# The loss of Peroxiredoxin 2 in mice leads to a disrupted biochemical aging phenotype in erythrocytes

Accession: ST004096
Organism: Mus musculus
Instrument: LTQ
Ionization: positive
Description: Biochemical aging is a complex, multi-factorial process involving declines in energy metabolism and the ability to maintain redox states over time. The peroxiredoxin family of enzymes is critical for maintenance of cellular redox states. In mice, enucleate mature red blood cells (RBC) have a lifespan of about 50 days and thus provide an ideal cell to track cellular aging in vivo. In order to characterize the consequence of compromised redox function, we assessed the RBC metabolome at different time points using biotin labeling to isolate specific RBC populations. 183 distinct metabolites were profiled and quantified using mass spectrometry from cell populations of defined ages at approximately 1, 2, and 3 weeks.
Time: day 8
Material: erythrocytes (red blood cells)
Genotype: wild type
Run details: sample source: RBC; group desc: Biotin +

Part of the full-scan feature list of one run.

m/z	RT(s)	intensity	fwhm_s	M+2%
469.4	333	1.2e5	2	-
726.5	333	1.1e5	7	-
160.9	333	7.8e4	41	-
243.3	333	7.4e4	2	-
411.4	333	7.0e4	6	-
496.4	333	4.2e5	2	-
340.2	333	9.9e4	2	-
810.5	333	8.2e4	4	-
336.3	334	8.4e4	4	-
380.1	334	8.3e4	2	-
442.1	334	1.3e6	2	5
447.4	334	1.3e5	2	-
734.5	335	1.5e6	6	13
792.4	335	6.9e4	8	-
806.4	335	3.2e5	5	-
703.4	337	7.8e5	5	11
808.5	337	7.0e4	9	-
725.5	337	1.7e5	7	-
456.2	338	1.0e7	2	5
439.2	338	3.7e5	2	-
461.4	338	8.7e5	2	5
498.0	338	2.2e5	2	7
898.4	338	1.6e5	2	-
752.6	339	1.5e5	3	-
394.4	339	7.1e4	5	-
330.1	340	1.6e5	2	-
753.2	340	8.5e4	4	-
663.2	340	6.8e4	4	-
832.4	341	8.2e4	4	-
356.2	341	7.5e4	4	26
419.1	341	1.7e5	5	16
754.5	341	1.6e5	2	-
732.5	341	1.4e5	4	-
760.5	342	8.6e5	6	-
781.7	342	2.0e5	3	-
470.2	342	1.9e6	2	5
475.4	342	2.2e5	2	-
729.4	343	7.0e4	4	-
794.3	343	1.5e5	4	-
548.1	344	2.0e5	2	11
399.1	344	6.9e4	2	-
718.3	346	8.5e4	6	19
782.5	346	2.1e6	6	12
839.5	346	1.2e5	4	-
804.5	347	2.8e5	7	-
440.1	347	8.7e4	2	-
370.1	347	7.4e4	2	-
484.2	348	1.2e6	2	5
868.6	348	1.2e5	3	-
489.4	348	1.1e5	2	-
832.5	349	1.6e5	5	27
810.5	350	1.0e6	5	16
370.0	350	2.4e5	2	9
809.8	351	4.8e5	4	-
786.5	351	1.1e5	5	-
808.5	352	4.5e5	4	-
768.3	352	2.9e5	4	17
830.5	352	9.3e4	3	-
744.4	352	7.3e4	6	19
797.4	354	1.2e5	2	21
391.1	354	7.8e5	2	4
407.6	354	9.2e4	3	-
413.3	354	9.0e4	2	-
449.9	354	8.0e4	2	-
758.5	355	2.3e6	7	12
780.5	357	2.8e5	8	-
338.4	358	9.1e4	2	-
453.9	359	7.8e5	4	-
412.8	359	6.7e5	3	-
417.4	359	6.1e5	4	-
408.6	359	1.8e5	2	-
826.6	359	1.5e5	3	-
811.0	360	6.3e6	3	21
762.5	360	6.8e5	4	12
705.5	360	1.4e5	3	-
805.3	360	4.7e7	3	-
395.1	360	2.8e7	3	4
411.4	360	4.0e6	3	-
807.8	360	2.1e6	3	-
810.1	360	1.3e6	2	-
802.6	360	7.1e5	2	-
796.5	360	8.4e4	2	-
786.6	361	1.9e6	3	19
784.5	361	1.3e6	3	-
410.1	361	7.6e5	5	-
801.6	361	2.9e5	4	-
815.6	361	1.5e5	4	-
620.3	361	7.4e4	4	-
817.7	361	7.0e4	3	-
495.6	361	9.4e4	3	-
815.4	361	8.2e4	3	-
803.3	361	1.4e6	3	-
418.4	361	1.6e5	5	-
453.3	361	1.3e5	4	-
359.3	362	1.2e5	16	-
512.2	362	8.3e4	2	-
160.9	363	1.0e5	9	-
834.5	364	7.3e4	4	-
411.1	365	1.7e5	5	-
809.5	366	1.0e5	8	-
819.3	366	8.2e4	4	-
409.0	366	6.8e5	2	-
819.7	366	9.1e4	3	16
789.5	367	1.2e5	10	-
204.7	367	3.4e5	14	-
172.9	368	6.1e5	14	-
206.7	368	1.8e5	13	-
174.9	368	3.6e5	13	-
328.7	368	7.1e4	5	-
326.7	368	6.8e4	6	-
766.4	369	2.1e5	4	16
177.0	369	2.3e5	13	-
484.0	370	1.3e5	2	-
206.0	370	8.4e4	7	-
593.6	370	7.1e4	3	-
180.7	371	8.7e5	9	-
148.9	371	4.2e5	10	-
784.5	371	9.6e5	6	-
208.7	371	1.6e5	13	-
401.4	372	8.2e4	5	-
407.5	372	6.8e4	17	-
748.5	372	7.1e4	5	-
198.8	374	3.1e5	18	-
355.2	374	1.8e5	16	-
423.0	374	3.9e5	3	14
853.7	374	3.2e5	2	-
828.4	374	1.0e5	3	-
207.9	374	7.8e4	7	-
155.1	374	7.3e4	11	-
186.9	375	1.4e5	6	-
857.5	375	1.1e5	3	-
441.3	375	7.8e4	4	-
858.0	375	7.1e4	5	-
825.5	375	6.9e4	5	-
419.0	375	1.6e6	4	7
354.2	375	8.8e5	17	-
853.3	375	4.8e5	4	-
829.7	375	2.0e5	4	27
434.3	375	1.7e5	5	-
859.0	375	1.1e5	4	-
856.6	375	9.8e4	2	-
194.8	376	2.2e5	10	-
829.2	376	2.0e5	4	-
436.7	376	9.6e4	3	-
180.2	376	1.9e5	18	-
166.1	376	9.9e4	29	-
391.1	376	1.8e5	15	-
810.4	376	1.1e5	4	-
811.4	376	1.0e5	6	-
163.1	376	7.1e4	27	-
435.6	377	3.8e5	3	-
394.5	377	1.3e5	8	-
101.2	377	1.0e5	16	-
174.2	377	9.1e4	13	-
200.1	377	6.9e4	20	-
164.9	377	4.9e5	4	-
196.8	377	2.3e5	15	-
167.0	377	1.4e5	17	-
200.9	377	1.3e5	18	-
176.1	377	8.8e4	14	-
805.5	377	7.2e4	4	-
204.1	378	1.7e5	12	-
203.0	378	7.4e4	18	-
411.7	379	1.4e5	6	-
410.5	379	9.0e4	3	-
246.0	379	3.2e5	3	6
229.1	380	1.0e5	4	-
172.1	380	8.1e4	5	-
411.3	380	1.8e5	5	-
102.2	381	3.9e5	18	-
198.0	381	2.3e5	15	-
202.0	381	7.9e4	16	-
410.9	381	1.1e5	2	-
124.1	381	7.2e4	37	-
324.3	382	1.5e5	14	-
336.9	383	1.1e5	9	-
185.1	383	7.7e4	24	-
169.1	384	1.2e5	36	-
195.8	385	8.5e5	14	-
186.1	385	9.0e4	20	-
164.0	385	2.0e5	20	-
194.0	386	7.4e4	22	-
151.1	386	2.6e5	25	-
150.1	386	9.8e4	20	-
152.1	387	1.1e5	31	-
182.0	387	1.0e5	37	-
168.1	387	8.0e4	25	-
135.1	387	1.7e5	19	-
234.1	388	7.8e4	23	-
209.8	392	1.4e5	26	-
123.1	392	7.1e4	10	-
195.2	396	8.1e4	4	-
147.1	404	8.6e4	7	-
148.1	405	2.8e5	3	-
145.1	405	1.7e5	3	-
394.4	409	8.9e4	13	-
148.1	430	1.3e5	2	-
145.1	430	7.0e4	2	-
148.1	434	1.4e5	2	-
145.1	434	7.0e4	2	-
